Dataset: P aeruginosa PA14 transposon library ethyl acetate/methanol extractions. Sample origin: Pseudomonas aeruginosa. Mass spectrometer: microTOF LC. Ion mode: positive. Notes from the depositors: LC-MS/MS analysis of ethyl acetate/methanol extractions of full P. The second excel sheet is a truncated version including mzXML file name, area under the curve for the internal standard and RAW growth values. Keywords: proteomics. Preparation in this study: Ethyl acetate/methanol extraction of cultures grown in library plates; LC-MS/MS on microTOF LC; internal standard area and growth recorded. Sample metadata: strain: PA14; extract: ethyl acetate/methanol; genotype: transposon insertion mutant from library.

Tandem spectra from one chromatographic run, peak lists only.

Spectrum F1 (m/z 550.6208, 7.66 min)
296.331:14 298.346:100 299.351:21

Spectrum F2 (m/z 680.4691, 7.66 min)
147.114:7 383.138:11 384.149:15 439.203:44 440.203:27 476.958:10 495.269:69 496.269:17 497.263:9 551.325:100 552.334:21 553.336:14 607.391:72 608.399:15 621.101:10 663.451:19 664.447:13 678.406:13

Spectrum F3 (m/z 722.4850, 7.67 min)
145.972:4 274.202:4 383.142:8 439.201:10 440.222:4 495.264:23 496.273:22 551.338:24 553.338:6 607.396:14 636.300:4 663.471:6 664.458:7 685.435:100 686.440:10

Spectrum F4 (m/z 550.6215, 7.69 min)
296.331:1 298.348:12 299.349:2 550.629:100

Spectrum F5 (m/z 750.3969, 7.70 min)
88.108:15 653.316:8 685.427:4 693.345:15 709.382:100 710.385:42 711.384:42 712.387:9

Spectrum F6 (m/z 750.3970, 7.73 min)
158.955:4 163.120:4 189.167:5 580.284:5 693.356:7 694.350:5 695.348:6 709.380:100 710.386:39 711.382:45 712.385:9 734.732:5

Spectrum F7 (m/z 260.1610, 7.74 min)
146.062:18 147.069:20 148.074:6 174.988:5 175.062:70 176.061:12 186.058:9 187.095:4 188.068:7 226.195:9 244.128:5 258.143:5 260.164:100

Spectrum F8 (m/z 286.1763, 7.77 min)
146.061:5 147.063:4 158.064:4 172.081:8 175.062:49 176.064:5 184.084:4 186.058:26 187.059:15 188.070:10 199.068:5 200.068:13 201.076:8 202.101:5 240.240:5 266.145:6 284.167:6 286.179:100

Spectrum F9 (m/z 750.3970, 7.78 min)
117.096:10 217.113:16 220.158:8 269.107:8 288.171:10 331.184:15 402.187:10 536.329:9 548.293:9 553.365:8 580.288:20 583.267:9 583.898:9 693.330:17 709.384:100 710.385:62 711.369:30 712.370:12

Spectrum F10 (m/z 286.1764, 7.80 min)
146.061:7 147.061:7 159.067:23 174.058:7 175.060:91 176.063:9 186.056:67 187.064:12 188.073:18 189.080:18 200.074:13 203.091:8 214.091:7 239.056:9 240.137:8 284.175:7 284.328:8 286.180:100

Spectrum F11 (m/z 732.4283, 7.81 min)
159.070:18 172.065:8 184.073:9 221.152:8 238.091:8 241.140:8 258.145:11 310.185:7 459.279:12 471.199:10 508.258:11 526.270:47 527.254:15 528.286:8 574.278:8 676.365:13 714.385:8 732.439:100

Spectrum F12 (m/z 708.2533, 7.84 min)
299.027:11 317.023:9 318.044:6 383.079:15 433.120:13 445.029:10 461.078:7 611.178:8 651.196:15 652.210:8 653.199:9 667.237:100 668.239:47 669.232:55 670.231:19 671.216:8 685.251:7 708.259:8

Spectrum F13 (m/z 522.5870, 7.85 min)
79.050:37 130.162:65 260.189:30 268.155:24 283.257:21 286.178:100 288.207:29 298.341:24 299.346:26 327.343:24 332.143:23 341.270:45 483.367:23 519.298:23 520.286:27

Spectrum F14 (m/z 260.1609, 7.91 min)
130.072:3 146.058:8 147.066:28 159.068:7 163.055:3 174.068:3 175.061:40 176.062:11 186.057:14 188.074:13 189.087:6 202.082:3 207.014:3 213.148:3 233.110:3 247.114:4 258.173:4 260.163:100

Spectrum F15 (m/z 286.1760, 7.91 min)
133.062:5 146.059:21 147.069:12 159.064:8 172.080:5 174.045:7 175.062:79 176.067:14 181.015:6 184.069:10 186.055:42 187.049:8 188.069:13 198.094:11 199.089:6 200.067:8 202.086:10 286.177:100

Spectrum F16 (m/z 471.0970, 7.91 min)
116.051:32 128.146:9 137.130:8 172.115:100 173.111:19 174.135:10 233.110:10 236.029:6 285.018:7 286.025:11 287.040:10 287.164:6 288.039:7 397.165:6 468.345:7 469.367:14 469.530:5

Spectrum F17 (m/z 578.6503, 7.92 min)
85.101:8 130.159:9 172.119:9 278.907:7 286.182:13 288.202:6 326.375:16 359.946:7 375.147:7 385.176:7 422.164:6 430.852:7 530.468:10 546.025:12 575.411:28 575.868:9 576.393:16 578.653:100

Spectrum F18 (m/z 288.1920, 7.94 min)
146.067:3 147.069:4 159.064:4 160.066:4 162.061:4 174.055:3 175.062:37 176.067:5 186.055:25 187.056:6 188.069:8 189.078:6 198.098:6 200.070:10 209.037:3 215.089:3 286.179:58 288.194:100

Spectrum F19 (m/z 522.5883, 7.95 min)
147.059:35 159.027:26 260.158:38 266.176:56 270.312:100 271.312:29 296.299:30 298.346:60 320.084:39 443.367:32 483.355:18 499.347:26 519.342:31

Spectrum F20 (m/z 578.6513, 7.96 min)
131.158:8 286.178:6 287.165:8 326.387:6 437.361:6 491.431:9 536.019:5 537.436:6 575.442:8 576.390:14 578.659:100

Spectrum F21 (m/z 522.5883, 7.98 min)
148.035:48 216.917:41 260.180:39 263.159:43 270.310:96 271.314:45 298.349:100 311.297:54 345.097:41 437.243:36 479.391:46 481.437:55 484.351:70 514.778:71

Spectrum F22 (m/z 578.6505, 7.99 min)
140.140:64 240.962:43 277.212:41 286.172:64 298.355:89 300.937:43 326.377:82 333.358:52 350.971:66 412.298:45 487.400:70 506.338:55 538.059:59 575.404:100 576.382:32

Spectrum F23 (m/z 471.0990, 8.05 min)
105.068:9 116.052:30 128.139:8 172.112:100 193.150:13 209.074:6 268.062:9 286.032:13 287.172:12 288.030:8 288.188:7 295.017:8 329.203:6 411.314:10 451.349:6 467.552:7 468.539:7 471.101:16

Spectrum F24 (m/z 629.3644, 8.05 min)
185.104:9 217.104:6 355.054:7 381.260:7 413.230:6 425.144:6 485.416:6 513.476:6 596.674:5 626.400:5 627.358:5 629.370:100

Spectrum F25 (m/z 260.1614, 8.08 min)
130.065:5 133.048:5 142.063:4 147.072:7 148.073:5 159.067:6 172.080:13 175.063:66 176.063:8 186.060:9 187.094:4 188.070:16 190.088:6 214.118:3 244.157:3 258.154:11 260.164:100

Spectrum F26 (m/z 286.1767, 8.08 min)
80.954:4 119.076:5 120.045:6 146.057:18 147.066:12 159.067:16 172.068:6 174.057:15 175.062:44 176.064:12 186.055:69 187.055:12 189.076:5 202.146:6 216.109:4 240.140:5 284.193:4 286.179:100

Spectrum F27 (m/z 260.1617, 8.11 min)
146.060:8 147.065:12 159.070:8 162.051:7 172.056:4 175.060:53 176.073:13 186.056:13 187.059:5 188.069:11 189.079:3 202.087:3 242.140:3 258.170:3 260.163:100

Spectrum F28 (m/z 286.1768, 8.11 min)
130.065:7 146.056:17 147.067:8 159.067:24 162.051:8 174.054:12 175.060:56 176.069:11 184.066:8 186.055:79 187.057:13 188.068:38 189.084:9 198.089:12 202.074:10 241.238:7 270.194:8 286.180:100

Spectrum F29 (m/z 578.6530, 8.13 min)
130.158:13 132.101:6 286.149:7 298.339:6 575.411:7 576.378:8 576.894:7 578.659:100

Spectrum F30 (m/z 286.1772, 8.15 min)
146.058:16 147.069:17 159.075:4 174.052:6 175.064:42 186.054:34 187.051:3 188.075:15 189.075:5 200.069:5 202.083:6 214.090:3 216.110:4 226.128:4 237.894:4 268.156:4 284.194:5 286.180:100
